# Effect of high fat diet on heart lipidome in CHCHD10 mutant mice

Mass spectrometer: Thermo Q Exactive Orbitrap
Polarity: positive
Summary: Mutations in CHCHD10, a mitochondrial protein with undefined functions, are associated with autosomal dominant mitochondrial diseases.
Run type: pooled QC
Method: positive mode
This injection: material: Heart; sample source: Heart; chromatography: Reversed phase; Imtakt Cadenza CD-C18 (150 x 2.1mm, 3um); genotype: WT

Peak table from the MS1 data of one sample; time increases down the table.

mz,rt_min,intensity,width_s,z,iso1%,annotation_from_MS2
348.0694,1.85,9.2e7,6,1,10,
258.1094,1.85,2.7e7,4,1,9,
357.2485,1.85,2.5e7,7,1,17,
349.0535,1.87,1.2e7,7,1,11,
357.2123,1.87,1.1e7,6,1,17,
348.9292,1.97,1.4e7,7,1,4,
364.9031,1.97,1.1e7,7,-,-,
307.0429,1.99,4.2e7,9,1,11,
539.0205,1.99,9.7e6,7,1,11,
263.1454,2.01,2.5e7,9,1,10,C8H19N6O4+
268.1032,2.04,3.2e7,9,1,11,C10H14N5O4+
360.2736,2.80,1.2e7,9,1,21,CAR 12:0;O; C19H37NO5 [M+H]+
386.2890,3.22,1.0e7,12,1,24,
393.2846,3.29,1.0e8,8,1,23,
376.2582,3.31,1.5e8,8,1,22,
477.3785,3.31,1.1e8,9,1,29,
463.3628,3.31,3.2e7,8,1,29,
436.3156,3.31,1.3e7,8,1,26,
388.3047,3.69,1.2e7,13,1,23,CAR 14:0;O; C21H41NO5 [M+H]+
430.2728,4.00,6.1e7,7,1,32,
414.3202,4.15,1.3e7,14,1,26,CAR 16:1;O; C23H43NO5 [M+H]+
437.3727,4.50,2.7e7,8,1,28,
372.3097,4.71,1.3e7,8,1,24,
468.3069,5.01,1.2e7,8,1,21,LPC 14:0; C22H46NO7P [M+H]+
568.3381,5.02,1.1e9,8,1,34,
1135.6683,5.02,6.3e7,6,1,69,
590.3196,5.04,4.0e7,10,1,36,
606.2936,5.04,2.6e7,9,1,35,
398.3252,5.06,1.1e7,9,1,25,C23H44NO4+
416.3355,5.09,1.9e7,16,1,26,CAR 16:0;O; C23H45NO5 [M+H]+
448.3405,5.21,2.4e7,7,1,30,CAR 20:4; C27H45NO4 [M+H]+
1111.6682,5.23,2.1e7,7,1,53,
1087.6683,5.23,1.9e7,7,1,62,
566.3200,5.23,1.9e7,11,1,30,
582.2936,5.23,1.3e7,9,1,30,
544.3381,5.26,6.5e8,9,1,32,
526.2913,5.26,2.2e8,9,1,29,LPE 22:6; C27H44NO7P [M+H]+
1069.6214,5.26,1.9e7,7,1,65,
1051.5747,5.26,1.6e7,6,1,57,
385.2723,5.26,1.1e7,9,1,32,
548.2730,5.26,1.1e7,11,1,30,C27H44NNaO7P+
494.3226,5.28,5.9e7,13,1,27,
596.3325,5.28,1.2e7,7,1,32,
520.3384,5.37,4.3e8,9,1,29,
442.3512,5.37,5.4e7,14,1,29,CAR 18:1;O; C25H47NO5 [M+H]+
570.3537,5.42,8.5e7,9,1,32,C30H53NO7P+
502.2913,5.45,4.7e7,7,1,28,
520.3385,5.59,5.9e8,9,1,29,
542.3199,5.59,4.2e7,9,1,30,C26H50NO7P [M+Na]+
558.2938,5.59,1.9e7,9,1,31,
1039.6684,5.59,1.5e7,7,1,55,
398.3253,5.66,9.9e6,8,1,25,CAR 16:1; C23H43NO4 [M+H]+
482.3229,5.66,9.7e6,8,1,27,
546.3540,5.70,4.8e7,8,1,30,LPC 20:3; C28H52NO7P [M+H]+
570.3538,5.73,1.6e8,9,1,33,
592.3355,5.73,1.2e7,9,1,33,
478.2915,5.75,1.7e7,9,1,26,
596.3693,5.78,1.0e7,9,1,37,C32H55NO7P+
424.3408,5.82,2.6e7,9,1,28,C25H46NO4+
400.3410,5.89,4.4e7,9,1,25,C23H46NO4+
528.3071,5.92,2.9e7,9,1,32,LPE 22:5; C27H46NO7P [M+H]+
496.3387,5.97,2.0e8,9,1,27,C24H51NO7P+
518.3205,5.97,1.6e7,9,1,27,
426.3565,6.04,7.1e7,10,1,28,C25H48NO4+
572.3696,6.04,2.4e7,8,1,33,
544.3360,6.11,3.8e7,7,1,26,
529.3974,6.11,1.7e7,9,-,-,
444.3670,6.11,1.7e7,14,1,25,CAR 18:0;O; C25H49NO5 [M+H]+
560.3096,6.11,1.5e7,7,1,32,
522.3541,6.13,5.0e8,9,1,30,C26H53NO7P+
1043.7004,6.13,1.5e7,6,1,59,
1017.6845,6.16,6.4e7,7,1,57,
496.3387,6.20,2.8e9,9,1,27,
991.6690,6.20,3.6e8,9,1,54,C48H101N2O14P2+
1013.6510,6.20,3.8e7,9,1,52,C48H100N2NaO14P2+
518.3204,6.25,6.4e7,13,1,26,
534.2939,6.25,2.6e7,13,1,24,
1024.7286,6.30,3.0e7,7,1,55,
529.3976,6.32,4.5e8,9,1,28,
528.3915,6.32,2.8e7,8,-,-,
551.3797,6.32,2.0e7,10,1,29,
470.3828,6.32,1.9e7,13,-,-,CAR 20:1;O; C27H51NO5 [M+H]+
522.3544,6.34,7.1e8,10,1,30,
1050.7443,6.34,2.6e7,7,1,61,
1043.7004,6.34,2.5e7,7,1,60,C52H105N2O14P2+
548.3695,6.34,1.5e7,8,1,29,
544.3358,6.37,3.6e7,10,1,29,C26H52NNaO7P+
560.3096,6.37,1.5e7,10,1,30,
454.2916,6.42,5.7e7,8,1,23,LPE 16:0; C21H44NO7P [M+H]+
487.3513,6.53,6.4e7,8,1,25,
480.3088,6.58,7.2e7,8,1,26,LPE 18:1; C23H46NO7P [M+H]+
548.3697,6.58,1.7e7,8,1,32,
480.3434,6.62,1.8e8,8,1,27,C24H51NO6P+
583.3228,6.62,1.8e7,8,1,29,
601.3333,6.62,1.2e7,8,1,29,
654.3304,6.72,5.0e7,7,1,36,
637.3039,6.72,3.8e7,7,1,37,
352.3201,6.74,2.0e7,8,1,24,C22H42NO2+
426.3566,6.74,1.0e7,8,1,27,C25H48NO4+
506.3597,6.76,1.4e7,8,1,31,C26H53NO6P+
482.3598,6.79,2.3e7,8,1,26,C24H53NO6P+
510.3546,6.81,3.2e7,10,1,27,
452.3725,6.81,1.1e7,10,1,29,CAR 20:2; C27H49NO4 [M+H]+
438.2972,6.93,3.7e7,10,1,24,LPE O-16:1; C21H44NO6P [M+H]+
508.3756,6.93,1.3e7,9,1,29,
428.3729,7.02,2.5e7,10,1,28,
464.3128,7.09,2.0e7,9,1,26,C23H47NO6P+
454.3884,7.11,3.7e7,8,1,30,CAR 20:1; C27H51NO4 [M+H]+
524.3704,7.20,4.0e7,9,1,29,LPC 18:0; C26H54NO7P [M+H]+
284.3306,7.23,1.2e7,9,1,20,C19H42N+
524.3702,7.52,2.4e9,10,1,29,
1047.7317,7.52,2.5e8,9,1,58,C52H109N2O14P2+
1069.7135,7.52,4.1e7,9,1,55,C52H108N2NaO14P2+
546.3515,7.59,8.1e7,14,1,32,
562.3253,7.59,2.6e7,14,1,32,
550.3853,7.59,2.3e7,9,1,29,
314.3408,7.77,1.3e7,11,1,21,
963.6383,7.82,3.9e7,9,1,53,
740.5497,7.82,1.5e7,9,1,40,C38H78NO12+
985.6201,7.82,1.1e7,9,1,55,C46H96N2NaO14P2+
482.3232,7.84,2.3e8,9,1,26,
504.3048,7.84,2.5e7,13,1,25,
696.5240,7.96,2.0e7,8,1,41,
652.4986,8.11,1.9e7,8,1,40,
608.4725,8.27,1.9e7,8,1,36,C32H66NO9+
538.3861,8.32,1.4e7,11,1,31,LPC 19:0; C27H56NO7P [M+H]+
885.3659,8.43,2.6e7,9,1,58,
902.3926,8.43,2.4e7,9,1,58,
564.4461,8.46,1.5e7,8,1,34,
466.3287,8.53,2.2e7,9,1,27,C23H48NO6P [M+H]+
408.3078,8.81,1.2e7,9,1,24,
338.3406,12.53,1.4e8,10,1,25,C22H44NO+
675.6742,12.53,7.9e7,8,1,48,C44H87N2O2+
828.5512,12.72,2.8e7,17,1,52,
878.5668,13.09,4.2e7,10,1,58,
804.5516,13.30,2.8e7,12,1,50,C46H79NO8P+
778.5358,13.59,6.2e7,12,1,48,C44H76NO8P [M+H]+
780.5505,13.71,4.6e7,12,1,46,PC 36:5; C44H78NO8P [M+H]+
876.5480,13.71,1.0e7,10,1,57,C50H80NO8P [M+Na]+
854.5664,13.73,1.2e8,11,1,57,PC 42:10; C50H80NO8P [M+H]+
826.5327,13.80,1.4e7,21,1,51,C46H78NO8P [M+Na]+
804.5512,13.82,2.0e8,19,1,52,C46H78NO8P [M+H]+
675.5416,13.91,1.3e7,11,1,38,C37H75N2O6P [M+H]+
880.5820,13.91,1.1e7,13,1,55,
754.5356,14.21,3.0e7,11,1,45,
868.5226,14.21,1.8e7,18,1,51,
852.5475,14.23,6.9e7,20,1,55,
701.5567,14.23,3.9e7,13,1,50,C39H77N2O6P [M+H]+
830.5668,14.28,3.8e9,16,1,54,
834.5250,14.33,1.0e7,13,1,67,
830.5012,14.35,2.2e7,13,1,45,
876.5563,14.42,3.3e7,13,1,50,
599.5015,14.42,2.7e7,13,1,43,
859.5292,14.44,1.5e7,13,1,58,
780.5512,14.47,1.7e8,18,1,49,C44H78NO8P [M+H]+
812.5191,14.56,1.4e7,12,1,51,C47H75NO8P+
625.5173,14.58,3.7e7,12,1,44,C41H69O4+
902.5723,14.60,5.4e7,12,1,50,PI 38:5; C47H81O13P [M+NH4]+
885.5459,14.60,2.0e7,12,1,53,C47H81O13P [M+H]+
701.5572,14.60,2.0e7,13,-,-,C39H77N2O6P [M+H]+
907.5278,14.60,1.4e7,15,1,59,C47H81O13P [M+Na]+
804.5513,14.63,1.2e8,12,1,48,C46H79NO8P+
762.5051,14.63,5.8e7,11,1,47,C43H73NO8P+
730.5360,14.67,9.6e7,14,1,44,C40H77NO8P+
880.5820,14.70,2.9e7,12,1,56,
429.3715,14.79,1.0e7,12,1,33,C29H49O2+
792.5515,14.83,8.9e7,12,1,49,C45H79NO8P+
575.5018,14.86,1.2e7,12,1,39,C37H67O4+
856.5818,14.90,8.6e7,13,1,56,PC 42:9; C50H82NO8P [M+H]+
756.5516,14.92,1.9e8,27,1,47,
828.5482,14.95,4.4e7,15,1,52,C46H80NO8P [M+Na]+
844.5227,14.95,1.1e7,15,1,52,C46H80KNO8P+
806.5671,14.96,1.6e9,15,1,51,PC 38:6; C46H80NO8P [M+H]+
878.5718,15.01,1.8e7,15,1,51,
601.5175,15.03,1.5e7,13,1,40,C39H69O4+
832.5817,15.10,1.9e8,12,1,53,C48H82NO8P [M+H]+
818.5664,15.10,4.0e7,16,1,53,C47H80NO8P [M+H]+
764.5573,15.10,1.1e7,12,1,49,PC O-36:6; C44H78NO7P [M+H]+
788.5206,15.15,3.8e8,12,1,51,C45H75NO8P+
780.5520,15.15,1.1e8,16,1,51,C44H78NO8P [M+H]+
810.5007,15.19,2.5e7,16,1,50,
689.5575,15.23,5.0e7,12,1,44,
738.5055,15.32,1.9e7,14,1,45,C41H73NO8P+
804.5490,15.41,4.2e7,15,1,49,
814.5719,15.41,2.5e7,14,1,61,
570.5460,15.41,1.3e7,12,1,41,
847.6014,15.41,1.0e7,11,1,40,
782.5675,15.44,1.2e9,15,1,49,C44H80NO8P [M+H]+
768.5522,15.53,4.5e7,12,1,45,
747.5155,15.55,1.5e7,12,1,43,C40H75O10P [M+H]+
575.5021,15.57,5.0e7,13,1,40,C37H67O4+
764.5417,15.57,4.3e7,12,1,45,PG 34:2; C40H75O10P [M+NH4]+
882.5981,15.57,2.3e7,12,1,57,
769.4983,15.57,1.4e7,13,1,45,
719.5680,15.64,3.1e7,12,1,43,C39H79N2O7P [M+H]+
531.4067,15.64,1.6e7,19,1,31,C30H59O5S+
788.5567,15.73,1.4e7,13,1,50,
794.5670,15.75,3.8e7,16,1,49,C45H80NO8P [M+H]+
814.5358,15.75,1.6e7,12,1,55,C47H77NO8P+
816.5873,15.75,1.3e7,12,1,55,
764.5200,15.82,6.9e7,12,1,47,C43H75NO8P+
858.5979,15.82,6.2e7,12,1,57,C50H84NO8P [M+H]+
755.5546,15.82,2.3e7,14,-,-,
854.5636,15.88,2.5e7,8,1,55,C48H82NO8P [M+Na]+
832.5822,15.91,8.4e8,9,1,53,C48H82NO8P [M+H]+
744.5516,15.91,4.0e7,9,1,42,C41H78NO8P [M+H]+
776.5569,15.91,1.3e7,9,1,49,
776.5209,15.91,1.0e7,13,1,44,C44H75NO8P+
828.5490,15.95,3.8e7,32,1,53,
790.5369,15.95,1.7e7,9,1,54,C45H77NO8P+
807.6324,16.03,2.3e7,17,-,-,
806.5675,16.07,8.9e9,17,1,52,C46H81NO8P+
759.5875,16.11,1.2e7,11,-,-,
806.5045,16.14,4.1e7,18,-,-,
570.5462,16.14,1.7e7,12,1,44,
832.5823,16.23,1.6e9,13,1,55,C48H82NO8P [M+H]+
928.5890,16.23,4.1e7,13,1,63,PI 40:6; C49H83O13P [M+NH4]+
651.5333,16.23,2.3e7,11,1,55,
911.5602,16.23,1.5e7,10,1,50,C49H84O13P+
770.5670,16.23,1.4e7,17,1,49,C43H81NO8P+
740.5204,16.25,3.4e7,13,1,44,C41H75NO8P+
764.5200,16.25,1.3e7,18,-,-,C43H75NO8P+
854.5630,16.30,1.2e7,12,1,59,C48H82NO8P [M+Na]+
772.5256,16.32,7.4e7,10,1,47,C45H74NO7P [M+H]+
778.5735,16.35,1.0e7,12,1,51,
706.5360,16.41,2.7e8,12,1,43,PC 30:0; C38H76NO8P [M+H]+
725.5550,16.43,1.9e7,9,1,51,
703.5733,16.48,1.4e9,12,1,45,
858.5980,16.50,7.8e7,9,1,56,PC 42:8; C50H84NO8P [M+H]+
858.5265,16.53,1.2e7,11,1,52,C46H78NNaO10P+
794.5663,16.53,1.2e7,14,1,44,C45H80NO8P [M+H]+
836.5411,16.57,6.8e8,10,1,50,PS 40:6; C46H78NO10P [M+H]+
732.5520,16.57,4.0e8,12,1,46,
738.6452,16.57,1.4e8,9,1,45,
651.5335,16.57,1.2e7,13,1,54,
804.5497,16.63,1.6e7,11,1,44,
782.5676,16.65,6.4e9,14,1,49,
904.5883,16.75,4.9e8,13,1,55,
627.5332,16.77,3.9e8,10,1,46,
887.5619,16.77,2.1e8,13,1,56,
729.5887,16.77,7.5e7,12,1,47,C41H82N2O6P+
808.5825,16.79,2.6e9,12,1,52,
820.5821,16.79,2.5e7,13,1,56,C47H82NO8P [M+H]+
930.6030,16.83,1.1e7,12,1,57,PI 40:5; C49H85O13P [M+NH4]+
764.5207,16.85,1.8e9,10,1,48,PE 38:6; C43H74NO8P [M+H]+
623.5022,16.85,3.1e7,9,1,33,
834.5978,16.87,1.2e8,12,1,50,PC 40:6; C48H84NO8P [M+H]+
790.5366,16.94,1.3e9,10,1,51,C45H77NO8P+
649.5176,16.94,1.6e7,10,1,49,
790.5718,17.00,1.4e9,14,1,53,PC O-38:7; C46H80NO7P [M+H]+
758.5678,17.02,4.6e9,15,1,47,C42H81NO8P+
766.5570,17.09,1.2e8,13,1,45,PG 34:1; C40H77O10P [M+NH4]+
812.5415,17.09,1.1e8,14,1,48,
603.5334,17.09,5.7e7,12,1,43,C39H71O4+
880.5889,17.09,5.2e7,11,1,50,PI 36:2; C45H83O13P [M+NH4]+
749.5316,17.09,4.2e7,13,1,53,C40H77O10P [M+H]+
863.5624,17.09,2.3e7,14,1,59,C45H83O13P [M+H]+
577.5177,17.11,1.9e8,13,1,41,
784.5828,17.15,2.6e9,14,1,49,
816.5872,17.15,1.9e8,13,1,56,PC O-40:8; C48H82NO7P [M+H]+
820.5821,17.15,1.5e8,13,1,51,C47H82NO8P [M+H]+
846.5977,17.17,1.3e7,11,1,47,
838.5557,17.19,2.5e7,13,1,55,
816.5513,17.19,2.1e7,16,1,46,C47H79NO8P+
796.5811,17.28,2.8e7,10,1,51,C45H83NO8P+
705.5888,17.30,1.1e8,10,1,46,C39H82N2O6P+
792.5881,17.34,1.1e9,10,1,51,
740.5209,17.35,3.7e8,11,1,47,PE 36:4; C41H74NO8P [M+H]+
788.5439,17.37,2.5e7,12,1,44,PS 36:2; C42H78NO10P [M+H]+
818.6029,17.40,1.7e8,11,1,51,PC O-40:7; C48H84NO7P [M+H]+
720.5522,17.40,5.3e7,11,1,40,C39H79NO8P+
830.5655,17.40,1.2e7,12,1,46,
808.5829,17.42,2.7e9,11,1,51,
766.5367,17.46,7.3e8,11,1,47,C43H77NO8P+
753.6118,17.48,2.2e8,12,1,44,
752.6048,17.48,1.6e7,11,-,-,
625.5183,17.48,1.0e7,12,1,42,C41H70O5 [M+H-H2O]+
834.5981,17.50,3.3e8,26,1,56,C48H84NO8P [M+H]+
717.5888,17.52,4.2e7,12,1,42,SM 35:1;O2; C40H81N2O6P [M+H]+
889.5781,17.52,2.0e7,11,1,57,C47H85O13P [M+H]+
906.6042,17.54,5.3e7,11,1,55,PI 38:3; C47H85O13P [M+NH4]+
629.5489,17.54,4.6e7,11,1,44,
792.5531,17.54,3.3e7,15,1,54,C45H79NO8P+
766.5721,17.56,1.0e9,11,1,50,PC O-36:5; C44H80NO7P [M+H]+
746.5678,17.58,9.3e7,13,1,49,
603.5336,17.58,3.6e7,10,1,43,C39H71O4+
804.5875,17.62,2.8e7,11,1,59,C47H82NO7P [M+H]+
796.5825,17.64,2.7e8,10,1,49,C45H83NO8P+
822.5979,17.66,4.1e7,12,1,51,
716.5210,17.68,1.5e8,11,1,45,C39H75NO8P+
692.5577,17.68,1.4e7,10,1,41,C38H79NO7P+
770.5079,17.70,1.6e7,14,1,44,
743.6050,17.72,1.9e7,11,1,51,
748.5261,17.74,2.4e9,11,1,48,
838.5569,17.76,1.0e8,13,1,49,
778.5353,17.76,5.9e7,12,1,50,C44H77NO8P+
607.5074,17.76,1.5e7,11,1,50,
742.5373,17.78,1.3e8,12,1,44,C41H77NO8P+
718.5724,17.82,1.6e7,13,1,49,PC O-32:1; C40H80NO7P [M+H]+
840.5639,17.82,1.4e7,13,-,-,
774.5413,17.84,1.1e9,10,1,51,C45H77NO7P+
814.5573,17.84,2.7e7,12,1,59,
768.5882,17.86,3.1e8,9,1,48,
794.6035,17.88,2.7e8,7,1,49,C46H84NO7P [M+H]+
742.5729,17.88,2.6e8,6,1,47,
772.5834,17.88,1.1e8,9,1,46,C43H82NO8P [M+H]+
804.5875,17.88,2.8e7,7,1,53,C47H83NO7P+
799.6033,17.88,1.2e7,7,1,26,
810.5987,17.90,3.6e8,12,1,49,C46H85NO8P+
820.6199,17.90,1.2e7,11,1,54,
860.6138,17.92,5.9e7,12,1,61,
857.5834,17.95,1.2e7,19,-,-,
834.5988,18.01,8.8e9,14,1,53,C48H84NO8P [M+H]+
856.5810,18.01,2.0e7,19,-,-,
906.6043,18.05,1.3e7,13,1,61,PI 38:3; C47H85O13P [M+NH4]+
629.5480,18.05,1.3e7,13,1,57,
766.5363,18.07,2.4e8,12,1,49,C43H77NO8P+
711.5646,18.12,5.9e7,9,1,38,
777.5603,18.12,1.4e7,10,-,-,
792.5519,18.14,3.5e8,10,1,51,
743.5397,18.14,1.1e7,11,1,22,
792.5880,18.17,2.6e8,8,1,50,
744.5882,18.17,1.1e8,9,1,47,
806.6037,18.17,1.0e7,7,1,40,C47H84NO7P [M+H]+
770.6030,18.20,4.0e7,7,1,47,
818.6033,18.20,2.1e7,15,1,60,
769.5508,18.20,1.2e7,14,1,29,
724.5262,18.22,4.2e8,9,1,47,C41H75NO7P+
822.5984,18.22,2.8e7,10,1,48,C47H85NO8P+
754.5364,18.22,2.5e7,10,1,43,C42H77NO8P+
756.5488,18.22,1.1e7,9,1,29,
840.5724,18.24,4.5e7,11,1,46,
734.5679,18.26,2.7e9,10,1,46,
750.5417,18.28,2.8e8,10,1,49,C43H77NO7P+
782.5655,18.28,1.8e7,14,1,46,C42H82NNaO8P+
760.5833,18.32,5.6e9,12,1,47,C42H82NO8P [M+H]+
731.6047,18.34,3.5e8,11,1,44,C41H84N2O6P+
513.5362,18.34,3.4e7,12,1,43,
531.5467,18.34,2.4e7,11,1,39,
777.5603,18.36,1.5e7,12,-,-,
810.5987,18.45,6.1e9,13,1,51,C46H84NO8P [M+H]+
832.5800,18.45,1.3e7,10,1,47,C46H84NO8P [M+Na]+
836.6136,18.49,6.9e8,11,1,56,
818.5671,18.54,2.7e7,13,1,51,C47H81NO8P+
757.6204,18.56,1.7e8,10,1,53,C43H86N2O6P+
700.5260,18.56,3.1e7,13,1,44,C39H75NO7P+
814.5338,18.58,1.5e7,16,1,57,
792.5521,18.60,3.9e9,11,1,50,PE 40:6; C45H78NO8P [M+H]+
651.5338,18.60,5.3e7,11,1,47,
762.5421,18.60,2.4e7,11,1,52,
726.5422,18.64,2.4e7,13,1,43,C41H76NO7P [M+H]+
790.5575,18.66,3.9e7,16,1,45,
605.5490,18.66,1.5e7,11,1,49,C39H73O4+
818.6033,18.69,1.3e8,11,1,59,PC O-40:7; C48H84NO7P [M+H]+
794.6021,18.69,6.1e7,15,1,52,
786.5992,18.70,5.0e9,13,1,50,C44H85NO8P+
848.6140,18.77,1.4e8,11,1,56,C49H86NO8P [M+H]+
750.5417,18.81,2.6e8,9,1,48,
808.5800,18.81,2.2e7,13,1,50,
780.5514,18.83,1.3e7,9,1,45,
692.5209,18.83,1.0e7,9,1,46,PE 32:0; C37H74NO8P [M+H]+
682.5387,18.85,2.0e7,8,1,54,C43H72NO5+
718.5366,18.87,9.1e7,8,1,42,
776.5570,18.87,6.2e7,10,1,48,C45H79NO7P+
824.6141,18.87,2.9e7,8,1,53,C47H87NO8P+
862.6293,18.89,2.9e8,8,1,56,C50H88NO8P [M+H]+
820.6194,18.93,7.4e7,12,1,55,
796.6187,18.93,6.2e7,12,1,58,
768.5521,18.97,2.7e9,12,1,49,
627.5333,18.97,4.2e7,12,1,45,
733.6203,18.97,2.1e7,13,1,51,SM 36:0;O2; C41H85N2O6P [M+H]+
836.6141,18.99,2.9e9,12,1,53,
795.5707,19.01,6.2e7,12,1,29,
790.5302,19.01,1.3e7,17,-,-,
748.5832,19.03,3.4e7,11,1,47,PC 33:0; C41H82NO8P [M+H]+
718.5728,19.05,7.9e7,12,1,45,C40H80NO7P [M+H]+
790.6096,19.05,1.4e7,11,1,51,
812.6142,19.07,1.3e9,12,1,51,C46H87NO8P+
774.5987,19.09,1.9e8,12,1,47,
744.5882,19.11,2.5e8,11,1,42,
794.6040,19.11,9.5e7,11,1,49,
745.6203,19.13,1.6e8,11,1,45,
824.6140,19.15,1.7e8,10,1,51,C47H86NO8P [M+H]+
850.6289,19.17,2.3e7,8,1,50,C49H88NO8P [M+H]+
744.5527,19.21,5.6e8,11,1,44,
520.5079,19.21,4.6e7,10,1,34,Cer 34:1;O2; C34H67NO3 [M+H-H2O]+
802.5725,19.21,4.5e7,11,1,50,C47H81NO7P+
603.5343,19.21,1.3e7,11,1,44,
720.5886,19.23,1.9e8,11,1,45,
538.5185,19.23,2.9e7,10,1,43,Cer 34:1;O2; C34H67NO3 [M+H]+
782.5668,19.23,2.6e7,15,1,40,C42H82NNaO8P+
806.5672,19.25,6.0e7,11,1,52,C46H81NO8P+
658.5390,19.25,1.8e7,10,1,49,C41H68O5 [M+NH4]+
776.5571,19.27,1.9e9,10,1,50,C45H79NO7P+
746.6038,19.27,3.1e8,11,1,48,
752.5571,19.27,1.4e8,11,1,48,
771.6361,19.27,9.3e7,11,1,44,C44H88N2O6P+
635.5383,19.27,1.1e7,10,1,38,
798.5386,19.31,1.7e7,12,-,-,C42H82KNO8P+
888.6459,19.33,9.9e6,11,1,66,C52H91NO8P+
